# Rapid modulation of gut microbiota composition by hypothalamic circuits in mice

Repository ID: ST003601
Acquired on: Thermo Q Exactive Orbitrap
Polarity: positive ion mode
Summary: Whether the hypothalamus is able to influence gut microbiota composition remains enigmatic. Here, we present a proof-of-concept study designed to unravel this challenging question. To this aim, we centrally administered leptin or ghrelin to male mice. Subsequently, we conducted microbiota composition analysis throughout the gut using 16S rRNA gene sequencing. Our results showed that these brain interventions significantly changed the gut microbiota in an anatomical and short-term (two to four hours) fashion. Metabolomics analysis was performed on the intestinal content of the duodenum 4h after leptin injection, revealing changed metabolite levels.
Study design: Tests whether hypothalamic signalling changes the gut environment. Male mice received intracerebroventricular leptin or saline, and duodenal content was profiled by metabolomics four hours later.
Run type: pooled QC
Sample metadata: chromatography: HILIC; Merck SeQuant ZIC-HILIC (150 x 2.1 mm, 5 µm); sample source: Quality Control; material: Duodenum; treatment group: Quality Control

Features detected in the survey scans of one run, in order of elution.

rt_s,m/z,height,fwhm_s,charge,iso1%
1039,315.2024,1.8e5,22,-,-
1039,475.2871,1.2e5,10,-,-
1039,81.0424,1.1e5,38,-,-
1039,121.0839,1.0e5,19,-,-
1039,187.1441,9.9e4,22,-,-
1039,110.0598,9.4e4,51,-,-
1039,491.2464,8.1e4,13,-,-
1039,177.0609,8.0e4,16,-,-
1039,135.0877,7.8e4,38,-,-
1039,164.0739,7.3e4,16,-,-
1039,103.1230,6.2e4,45,-,-
1039,121.0761,5.6e4,29,-,-
1039,144.1383,4.9e4,180,-,-
1039,147.0845,4.8e4,64,-,-
1039,77.0364,4.3e4,45,-,-
1039,219.1338,3.8e4,61,-,-
1042,317.1929,5.3e5,13,1,12
1042,338.1819,3.5e5,16,-,-
1042,90.0579,6.8e4,64,-,-
1042,418.2653,6.1e4,13,-,-
1045,397.2076,5.1e4,13,-,-
1048,262.1759,1.0e5,16,-,-
1048,359.2034,8.8e4,16,-,-
1048,346.2079,3.9e4,16,-,-
1052,123.0553,9.1e5,29,-,-
1052,175.1191,1.7e5,26,-,-
1052,428.7841,1.5e5,13,2,38
1052,83.0810,1.4e5,26,-,-
1052,298.1505,6.7e4,13,-,-
1052,244.1289,5.4e4,16,-,-
1052,145.0971,4.3e4,106,-,-
1052,388.2298,4.3e4,16,-,-
1052,83.0515,3.7e4,16,-,-
1055,151.0614,1.7e6,77,-,-
1055,284.1351,4.8e5,16,1,14
1055,310.1758,1.8e5,13,-,-
1055,306.1170,1.1e5,13,-,-
1058,243.1086,4.6e5,22,1,12
1058,301.1865,1.0e5,16,-,-
1061,288.2279,5.7e5,16,1,16
1061,270.1194,5.6e5,16,1,9
1061,260.1714,2.4e5,13,-,-
1061,213.6391,1.6e5,13,-,-
1061,144.6177,1.5e5,13,-,-
1061,347.2032,1.5e5,13,-,-
1061,292.1012,1.1e5,19,-,-
1061,402.2344,1.1e5,13,-,-
1061,250.1217,8.7e4,16,-,-
1061,132.0965,8.4e4,61,-,-
1061,303.1771,4.0e4,22,-,-
1064,289.1867,3.6e5,16,-,-
1064,235.0799,1.3e5,16,-,-
1064,336.2440,5.3e4,19,-,-
1064,142.0264,5.2e4,132,-,-
1068,265.0906,8.7e4,22,-,-
1068,278.1278,7.7e4,29,-,-
1068,333.1874,7.7e4,25,-,-
1071,331.1973,1.3e5,22,-,-
1071,138.1025,6.1e4,26,-,-
1074,152.1265,2.2e5,10,-,-
1077,144.9821,1.0e6,141,-,-
1077,130.1590,1.0e6,446,-,-
1077,141.1134,6.0e5,35,-,-
1077,513.3090,1.9e5,16,2,47
1077,167.1179,1.6e5,19,-,-
1077,268.1380,9.8e4,13,-,-
1077,502.4974,4.2e4,77,-,-
1077,373.3136,3.9e4,244,-,-
1080,123.0553,1.1e6,19,-,-
1080,79.9898,6.7e5,51,-,-
1080,302.2435,2.9e5,16,-,-
1080,114.0332,1.8e5,25,-,-
1080,131.1179,1.3e5,321,-,-
1080,121.0839,7.9e4,45,-,-
1080,365.2392,7.8e4,13,-,-
1080,130.1086,4.8e4,83,-,-
1080,85.0760,4.8e4,205,-,-
1080,192.1082,4.8e4,32,-,-
1080,81.0643,3.9e4,99,-,-
1080,170.0811,3.7e4,83,-,-
1084,319.1972,2.1e5,16,-,-
1084,287.2439,1.1e5,13,-,-
1087,349.2078,4.9e5,13,-,-
1087,232.1403,4.6e5,16,-,-
1087,298.1483,1.6e5,13,-,-
1087,275.1711,1.6e5,16,-,-
1090,170.1651,5.7e5,19,1,12
1090,128.0818,2.0e5,446,-,-
1090,199.1429,1.1e5,16,-,-
1090,121.0761,9.1e4,25,-,-
1090,114.1276,6.0e4,22,-,-
1090,112.0589,4.7e4,25,-,-
1090,128.1433,3.8e4,80,-,-
1093,137.0458,1.7e6,45,-,-
1093,150.0583,1.7e6,42,-,-
1093,74.0601,1.5e6,45,-,-
1093,305.1816,1.7e5,16,-,-
1093,202.1913,9.3e4,13,-,-
1093,121.0841,6.5e4,61,-,-
1093,332.1924,6.3e4,19,-,-
